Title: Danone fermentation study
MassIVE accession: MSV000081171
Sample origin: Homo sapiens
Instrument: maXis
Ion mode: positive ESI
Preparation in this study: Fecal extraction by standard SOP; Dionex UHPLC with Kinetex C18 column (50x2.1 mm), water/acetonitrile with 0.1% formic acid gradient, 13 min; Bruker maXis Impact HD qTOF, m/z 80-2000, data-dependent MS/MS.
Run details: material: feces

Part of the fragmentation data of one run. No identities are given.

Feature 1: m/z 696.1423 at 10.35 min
mz_values = { 157.105,158.963,186.121,226.952,313.200,362.926,379.224,430.909,621.416,692.471,693.452,693.793,694.476,696.138 };
intensity_values = { 7.5,7.5,7.5,51.4,7.3,8.7,8.7,11.9,7.3,14.4,12.6,7.7,9.8,100.0 };

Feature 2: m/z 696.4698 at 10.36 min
mz_values = { 158.962,172.131,216.926,218.920,226.950,430.909,438.282,462.844,467.815,693.457,694.480,694.750,694.831,696.468 };
intensity_values = { 15.9,6.2,7.1,7.3,34.4,6.2,7.3,7.9,6.8,11.0,10.0,7.0,15.2,100.0 };

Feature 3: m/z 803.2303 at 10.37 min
mz_values = { 137.112,158.962,226.951,305.884,324.894,362.929,430.912,498.894,634.881,759.527,760.549,801.523,801.574,803.221 };
intensity_values = { 4.6,14.3,63.4,4.3,3.6,7.5,11.8,7.6,4.5,3.9,3.8,5.0,6.1,100.0 };

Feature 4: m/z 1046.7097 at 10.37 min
mz_values = { 87.042,158.965,226.950,227.955,362.927,383.277,430.914,702.867,770.854,906.836,1018.710,1019.211,1019.720,1046.712 };
intensity_values = { 9.0,11.6,79.5,9.6,29.9,9.3,36.0,8.0,17.8,8.2,19.1,20.1,11.5,100.0 };

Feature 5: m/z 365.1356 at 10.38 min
mz_values = { 90.977,158.963,161.019,226.951,227.950,298.973,363.248,365.133 };
intensity_values = { 11.7,12.4,0.5,19.8,1.5,0.7,1.8,100.0 };

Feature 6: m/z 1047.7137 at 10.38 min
mz_values = { 158.964,200.948,226.952,362.926,430.913,1018.178,1018.713,1019.219,1019.701,1023.694,1024.706,1045.210,1046.210,1047.707 };
intensity_values = { 13.8,9.2,56.2,15.2,22.0,11.2,22.8,14.7,12.3,11.0,10.5,9.9,9.0,100.0 };

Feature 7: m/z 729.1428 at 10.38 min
mz_values = { 226.947,685.431,686.437,686.797,687.129,687.436,705.470,705.790,706.136,706.485,706.823,707.159,725.478,727.468 };
intensity_values = { 13.5,100.0,48.5,4.4,7.2,12.0,8.2,8.9,9.0,19.5,8.5,5.2,6.1,28.2 };

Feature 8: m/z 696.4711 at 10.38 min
mz_values = { 81.032,90.980,117.091,185.128,216.916,226.949,362.922,409.266,420.880,689.463,693.414,693.449,694.487,696.463 };
intensity_values = { 9.1,10.8,11.4,11.6,11.6,57.1,12.4,10.4,11.2,10.2,11.2,14.6,13.2,100.0 };

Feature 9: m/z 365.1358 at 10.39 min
mz_values = { 90.977,158.936,158.964,161.017,226.952,227.027,227.944,228.956,230.979,243.096,317.207,363.175,363.250,365.134 };
intensity_values = { 19.8,0.8,14.7,1.3,20.8,0.8,2.0,0.7,0.8,1.5,0.5,0.9,1.0,100.0 };

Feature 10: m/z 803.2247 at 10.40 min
mz_values = { 136.111,137.116,158.961,226.950,362.926,430.911,498.892,566.888,567.894,799.556,801.233,801.577,801.647,803.221 };
intensity_values = { 4.2,2.6,7.6,28.2,8.1,11.4,4.2,3.0,2.7,4.8,6.1,4.2,2.9,100.0 };

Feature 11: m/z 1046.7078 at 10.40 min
mz_values = { 158.963,226.952,362.932,430.912,685.419,770.854,838.825,906.837,1016.929,1018.180,1018.710,1019.211,1023.692,1046.706 };
intensity_values = { 6.3,40.2,9.1,19.6,5.5,6.4,6.3,4.4,4.7,6.2,10.3,7.7,6.1,100.0 };

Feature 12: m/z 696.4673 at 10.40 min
mz_values = { 90.975,120.995,215.142,226.951,305.873,311.289,362.922,437.296,488.900,639.724,689.473,693.469,694.453,696.464 };
intensity_values = { 11.1,12.6,12.0,95.0,11.4,11.4,24.6,12.0,14.1,12.0,12.6,23.1,15.0,100.0 };

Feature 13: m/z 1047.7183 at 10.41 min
mz_values = { 158.966,226.950,362.926,430.911,566.883,1017.686,1018.724,1019.214,1019.716,1023.693,1024.204,1044.746,1045.232,1047.724 };
intensity_values = { 4.7,24.8,7.9,4.8,3.5,6.8,8.6,8.8,6.2,7.8,3.4,4.5,4.2,100.0 };

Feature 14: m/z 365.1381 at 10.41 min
mz_values = { 90.977,91.978,158.934,158.963,159.968,162.998,186.890,209.855,221.000,226.951,228.960,310.934,363.245,365.135 };
intensity_values = { 11.9,1.0,0.9,13.3,1.5,1.1,1.0,1.2,1.5,21.3,1.1,0.9,2.8,100.0 };

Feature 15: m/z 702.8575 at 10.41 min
mz_values = { 117.093,158.963,226.951,227.957,362.923,430.854,430.910,498.905,566.874,690.462,690.794,698.948,699.459,700.974 };
intensity_values = { 6.3,23.8,100.0,6.0,13.5,6.2,57.5,20.3,8.1,8.7,7.3,21.9,12.7,6.2 };

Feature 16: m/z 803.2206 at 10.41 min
mz_values = { 158.963,226.951,362.924,430.912,498.896,566.894,634.881,793.372,798.034,799.540,800.048,801.368,801.537,803.220 };
intensity_values = { 7.7,32.9,10.6,9.8,4.5,5.7,3.3,2.6,2.5,3.0,2.5,3.2,4.9,100.0 };

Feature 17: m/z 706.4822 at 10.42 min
mz_values = { 158.964,226.949,294.941,362.922,365.136,430.915,498.903,686.809,687.141,687.468,687.798,703.820,704.471,706.482 };
intensity_values = { 4.2,13.0,2.1,3.7,5.0,6.7,2.4,9.4,10.5,4.3,2.8,2.2,3.6,100.0 };

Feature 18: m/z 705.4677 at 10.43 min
mz_values = { 87.044,158.963,226.950,294.933,362.925,365.135,430.913,498.899,566.886,686.799,687.130,687.472,703.815,705.469 };
intensity_values = { 4.9,12.0,39.6,4.1,13.8,4.1,26.3,7.2,4.7,23.4,15.1,11.9,6.7,100.0 };

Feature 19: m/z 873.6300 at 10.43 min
mz_values = { 158.963,226.950,337.107,362.928,430.908,498.909,559.435,559.515,560.524,561.519,566.890,634.889,844.560,870.932 };
intensity_values = { 4.3,23.5,8.1,6.1,6.8,2.6,3.8,100.0,37.7,8.1,9.0,2.6,2.4,2.9 };

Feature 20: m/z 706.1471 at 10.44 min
mz_values = { 158.961,226.950,244.163,362.926,365.138,430.915,447.299,498.900,686.801,687.137,687.473,687.802,704.484,706.146 };
intensity_values = { 2.8,9.9,1.3,3.7,2.7,7.3,1.2,2.6,5.4,3.6,2.8,1.3,6.4,100.0 };

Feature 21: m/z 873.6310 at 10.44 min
mz_values = { 158.965,212.156,226.952,294.941,337.102,362.926,430.913,498.894,559.383,559.517,560.522,561.528,566.877,634.875 };
intensity_values = { 4.8,1.7,18.2,2.4,4.8,2.5,6.5,4.2,2.9,100.0,34.5,9.3,3.2,1.6 };

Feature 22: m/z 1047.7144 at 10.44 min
mz_values = { 158.964,226.953,298.973,362.930,430.905,1018.702,1019.260,1023.703,1024.198,1024.699,1025.699,1044.244,1045.242,1047.719 };
intensity_values = { 5.1,15.3,2.3,3.6,3.2,8.5,3.8,5.3,9.8,3.2,3.1,4.0,5.3,100.0 };

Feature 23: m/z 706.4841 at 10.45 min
mz_values = { 226.950,362.927,365.133,430.915,498.902,686.803,687.136,687.484,687.801,703.813,704.485,704.825,704.971,706.484 };
intensity_values = { 5.3,1.6,3.4,3.8,1.4,2.1,3.7,1.6,1.0,1.2,2.0,0.9,1.4,100.0 };

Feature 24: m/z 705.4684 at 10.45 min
mz_values = { 158.965,175.128,226.951,305.875,362.928,365.133,430.912,432.911,498.896,621.410,686.801,687.131,687.471,705.468 };
intensity_values = { 7.6,3.6,39.1,3.1,8.9,8.7,20.6,3.1,6.7,3.4,4.7,6.3,4.3,100.0 };

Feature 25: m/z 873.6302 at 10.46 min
mz_values = { 158.961,226.950,337.104,362.917,403.178,430.912,498.899,559.518,560.521,561.518,566.884,702.860,803.549,850.082 };
intensity_values = { 3.2,13.2,5.0,1.6,1.6,4.4,4.1,100.0,39.5,6.1,4.8,1.6,2.4,1.9 };

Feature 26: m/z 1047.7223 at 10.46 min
mz_values = { 158.960,226.953,227.960,362.922,1018.185,1023.717,1024.201,1024.706,1044.245,1044.738,1045.221,1045.768,1046.147,1047.724 };
intensity_values = { 2.0,8.7,2.0,2.1,2.9,3.8,3.2,2.3,2.5,3.7,2.3,2.7,1.9,100.0 };

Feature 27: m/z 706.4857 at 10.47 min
mz_values = { 158.962,226.950,305.871,362.923,365.130,430.913,498.898,686.805,687.131,704.156,704.479,704.835,704.964,706.485 };
intensity_values = { 1.9,4.4,0.7,2.5,2.1,4.0,0.8,1.5,1.4,0.9,1.5,1.9,0.9,100.0 };

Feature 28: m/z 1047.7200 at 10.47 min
mz_values = { 226.952,227.953,362.927,430.910,737.504,1019.193,1019.713,1023.683,1023.729,1024.704,1044.235,1045.253,1045.711,1047.723 };
intensity_values = { 5.3,1.9,1.8,5.4,1.8,2.0,2.4,2.5,2.2,3.5,2.3,2.0,2.7,100.0 };

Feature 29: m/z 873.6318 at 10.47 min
mz_values = { 158.963,226.951,337.105,362.926,430.914,498.900,559.517,560.520,561.524,566.899,706.143,821.571,821.894,827.078 };
intensity_values = { 7.3,25.8,6.2,4.4,6.2,2.7,100.0,35.8,3.4,6.1,2.2,2.1,1.9,1.8 };

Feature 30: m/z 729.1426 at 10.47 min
mz_values = { 158.961,226.953,685.434,686.437,687.458,705.464,705.800,706.150,706.481,706.820,707.153,707.483,707.814,727.476 };
intensity_values = { 9.7,16.5,89.5,40.9,7.9,25.8,22.9,86.7,100.0,62.9,29.2,18.2,9.8,49.5 };

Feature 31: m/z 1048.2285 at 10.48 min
mz_values = { 87.046,226.951,430.920,498.910,1023.709,1024.197,1024.706,1044.228,1044.706,1045.240,1045.744,1046.198,1046.709,1048.225 };
intensity_values = { 1.3,7.5,2.1,1.3,4.3,2.3,1.9,2.0,3.9,5.2,2.2,1.4,37.9,100.0 };

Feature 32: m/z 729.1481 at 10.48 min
mz_values = { 158.963,226.950,685.438,686.444,705.462,705.799,706.148,706.484,706.824,707.153,707.491,725.496,727.476,727.565 };
intensity_values = { 5.5,8.2,58.5,35.2,9.7,13.9,79.0,100.0,53.2,30.9,9.4,5.2,18.0,4.9 };

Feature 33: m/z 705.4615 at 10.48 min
mz_values = { 87.041,90.976,158.964,226.950,362.924,365.134,409.262,430.911,498.906,563.377,679.473,686.810,703.817,705.471 };
intensity_values = { 6.4,5.3,15.2,44.2,12.2,8.7,4.4,24.1,9.1,4.5,6.9,5.0,5.1,100.0 };

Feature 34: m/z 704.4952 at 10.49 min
mz_values = { 99.080,158.963,226.950,305.871,362.926,365.131,430.911,498.899,505.334,525.355,554.364,563.387,621.406,686.804 };
intensity_values = { 13.4,23.1,100.0,9.1,19.1,7.4,65.8,21.4,12.7,7.5,7.5,7.6,12.4,9.8 };

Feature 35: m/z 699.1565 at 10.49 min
mz_values = { 158.963,226.951,329.195,351.229,362.928,430.913,438.284,559.516,560.524,621.409,696.124,696.473,696.798,697.128 };
intensity_values = { 28.4,100.0,10.5,11.8,15.4,43.6,13.4,21.1,18.4,12.1,33.3,18.0,33.3,10.7 };

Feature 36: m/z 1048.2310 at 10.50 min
mz_values = { 213.111,226.952,1023.706,1024.209,1039.345,1044.201,1044.251,1044.729,1045.252,1045.600,1045.760,1046.254,1046.702,1048.233 };
intensity_values = { 1.1,8.1,2.2,2.9,1.4,1.7,1.5,2.8,2.3,1.8,3.0,1.8,33.6,100.0 };

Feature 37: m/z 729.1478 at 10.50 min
mz_values = { 226.950,685.439,686.439,687.436,705.465,705.810,706.002,706.151,706.487,706.818,707.152,725.812,727.421,727.477 };
intensity_values = { 13.1,67.2,34.8,7.6,7.5,15.2,5.7,100.0,90.4,81.4,29.4,5.4,6.5,17.3 };

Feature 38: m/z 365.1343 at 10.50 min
mz_values = { 90.977,158.964,161.003,161.020,226.950,227.955,232.280,293.074,294.919,317.124,363.138,363.217,363.244,365.136 };
intensity_values = { 15.4,11.9,0.7,0.7,15.7,1.0,0.7,0.8,0.6,0.7,1.0,1.1,1.1,100.0 };

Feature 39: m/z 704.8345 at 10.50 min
mz_values = { 90.976,99.078,158.962,226.950,313.200,331.214,362.927,365.135,430.912,498.899,505.338,566.887,687.128,701.459 };
intensity_values = { 7.7,7.5,29.2,100.0,6.8,7.2,23.5,17.0,66.2,11.8,8.4,9.1,6.5,6.5 };

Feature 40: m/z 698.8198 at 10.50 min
mz_values = { 117.090,158.965,226.951,247.834,362.923,409.268,430.910,438.292,447.292,467.315,695.490,696.133,696.469,696.797 };
intensity_values = { 17.3,39.5,100.0,21.4,22.0,34.9,65.3,17.1,32.4,18.0,19.5,25.6,41.0,22.6 };

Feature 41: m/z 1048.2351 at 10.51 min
mz_values = { 87.046,158.962,226.952,294.940,362.923,1018.712,1024.183,1024.714,1044.734,1045.263,1045.749,1046.245,1046.702,1048.231 };
intensity_values = { 1.3,2.5,7.4,1.4,1.0,1.8,2.6,1.8,1.9,2.5,5.2,1.8,34.1,100.0 };

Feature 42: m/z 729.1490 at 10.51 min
mz_values = { 226.954,685.436,686.440,687.443,705.466,705.799,706.151,706.486,706.818,707.154,707.493,725.491,725.819,727.477 };
intensity_values = { 12.1,53.5,21.8,6.4,11.7,10.5,100.0,93.0,67.8,26.4,5.7,7.0,5.6,19.7 };

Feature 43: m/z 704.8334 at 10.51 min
mz_values = { 117.091,158.965,226.951,273.179,362.927,365.136,409.272,430.914,447.299,467.308,498.897,662.073,679.468,701.575 };
intensity_values = { 14.7,31.0,100.0,18.6,33.3,17.3,18.8,95.2,13.6,13.7,26.7,14.3,16.6,13.5 };

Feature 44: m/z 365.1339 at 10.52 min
mz_values = { 88.046,90.977,91.981,158.964,162.996,163.075,195.095,226.903,226.952,229.013,237.291,298.970,363.250,365.137 };
intensity_values = { 1.1,18.8,1.1,21.3,1.9,1.7,1.0,0.8,19.5,1.6,1.3,1.5,2.1,100.0 };

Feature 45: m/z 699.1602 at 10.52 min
mz_values = { 81.032,117.092,158.964,226.953,247.829,267.177,362.923,430.915,438.292,438.790,496.339,496.831,554.369,696.467 };
intensity_values = { 25.8,21.2,32.8,100.0,18.4,23.3,24.3,73.2,30.6,20.7,21.0,33.1,28.6,33.1 };

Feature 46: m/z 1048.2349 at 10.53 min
mz_values = { 226.952,362.926,430.906,566.897,679.458,1023.717,1045.255,1045.712,1045.750,1045.806,1046.273,1046.527,1046.707,1048.233 };
intensity_values = { 5.1,1.1,1.2,1.0,1.3,1.1,1.2,1.1,2.1,0.9,2.0,1.1,18.8,100.0 };

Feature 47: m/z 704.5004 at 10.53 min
mz_values = { 87.044,158.964,186.125,226.950,305.875,362.928,365.138,430.913,467.810,498.907,525.356,621.420,679.460,704.506 };
intensity_values = { 10.7,22.7,8.2,100.0,9.2,30.7,12.1,53.1,8.7,11.5,9.1,10.2,10.7,11.6 };

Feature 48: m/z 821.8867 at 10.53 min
mz_values = { 158.964,226.952,362.924,430.914,685.444,686.432,706.499,802.536,802.899,803.210,803.562,803.907,806.551,821.892 };
intensity_values = { 16.4,45.3,8.9,14.4,11.3,8.7,19.6,15.2,21.1,17.4,21.7,16.4,9.9,100.0 };

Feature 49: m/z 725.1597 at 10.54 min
mz_values = { 226.948,685.437,686.437,705.471,705.809,706.069,706.152,706.486,706.818,706.883,707.151,707.830,721.492,725.164 };
intensity_values = { 5.2,48.3,24.4,5.8,6.1,4.5,73.7,100.0,55.1,4.6,27.1,4.8,4.7,18.5 };

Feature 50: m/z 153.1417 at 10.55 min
mz_values = { 109.102,132.043,137.111,151.131 };
intensity_values = { 46.8,43.0,31.7,100.0 };

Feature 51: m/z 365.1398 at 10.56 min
mz_values = { 90.978,155.810,158.964,159.966,216.975,226.952,227.957,243.097,294.990,326.977,363.251,365.137 };
intensity_values = { 12.7,0.6,11.3,0.6,0.6,23.8,1.6,0.9,0.6,0.6,1.4,100.0 };

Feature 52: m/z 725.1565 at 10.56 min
mz_values = { 226.952,685.372,685.442,686.437,687.447,705.462,705.793,706.150,706.487,706.821,707.159,721.502,723.515,725.160 };
intensity_values = { 16.7,5.6,56.9,14.7,8.2,5.1,5.2,86.2,100.0,83.4,20.2,4.8,5.0,19.7 };

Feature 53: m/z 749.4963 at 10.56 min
mz_values = { 158.965,226.950,272.162,437.185,706.145,706.486,706.819,707.142,709.380,711.394,724.821,725.150,725.818,747.501 };
intensity_values = { 26.6,47.3,12.6,16.3,57.3,100.0,47.9,22.9,26.6,24.9,21.8,31.8,24.6,57.6 };

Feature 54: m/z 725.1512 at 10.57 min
mz_values = { 158.964,216.922,226.949,683.363,685.438,686.439,705.474,706.156,706.489,706.824,707.163,707.486,721.491,722.527 };
intensity_values = { 4.0,2.8,9.0,2.9,58.7,19.7,5.3,100.0,97.6,45.5,27.9,7.3,3.7,3.4 };

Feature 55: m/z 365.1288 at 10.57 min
mz_values = { 84.938,90.977,91.981,158.964,159.970,161.028,162.999,184.170,226.951,228.971,243.103,362.257,363.220,363.243 };
intensity_values = { 4.5,100.0,3.3,90.6,5.1,3.9,6.1,3.7,97.1,4.2,5.4,3.1,3.1,5.3 };

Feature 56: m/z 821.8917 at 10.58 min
mz_values = { 158.968,226.952,362.926,430.913,447.898,685.443,786.523,802.893,803.220,803.556,803.906,804.224,819.904,821.890 };
intensity_values = { 11.4,32.3,9.5,9.5,8.1,8.7,7.8,38.4,23.4,35.0,10.4,11.0,14.1,100.0 };

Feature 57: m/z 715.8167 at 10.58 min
mz_values = { 150.128,158.962,200.958,226.949,243.945,344.918,447.897,695.473,695.988,702.854,712.467,712.969,713.357,715.818 };
intensity_values = { 16.9,24.6,21.0,79.9,16.5,16.1,22.2,18.1,16.1,15.7,29.8,20.2,21.0,100.0 };

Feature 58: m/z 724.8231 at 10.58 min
mz_values = { 226.952,685.436,686.441,687.451,705.481,705.804,706.009,706.152,706.488,706.822,707.159,721.464,721.509,724.821 };
intensity_values = { 4.5,51.9,18.3,4.7,4.2,5.6,5.4,96.1,100.0,60.2,14.3,4.5,4.1,41.1 };

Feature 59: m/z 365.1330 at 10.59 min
mz_values = { 90.976,92.973,125.133,158.965,159.970,163.003,226.951,228.947,238.797,298.967,318.122,345.181,363.226,365.137 };
intensity_values = { 14.0,1.1,0.8,12.4,1.0,0.9,16.5,0.9,0.9,0.8,0.8,0.8,1.3,100.0 };

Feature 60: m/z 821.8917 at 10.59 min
mz_values = { 226.953,353.320,362.932,706.499,707.138,756.593,802.884,803.213,803.553,804.570,811.720,819.883,819.969,821.894 };
intensity_values = { 57.3,7.2,9.1,9.4,9.1,7.6,31.1,16.3,19.8,13.5,8.3,10.0,9.4,100.0 };
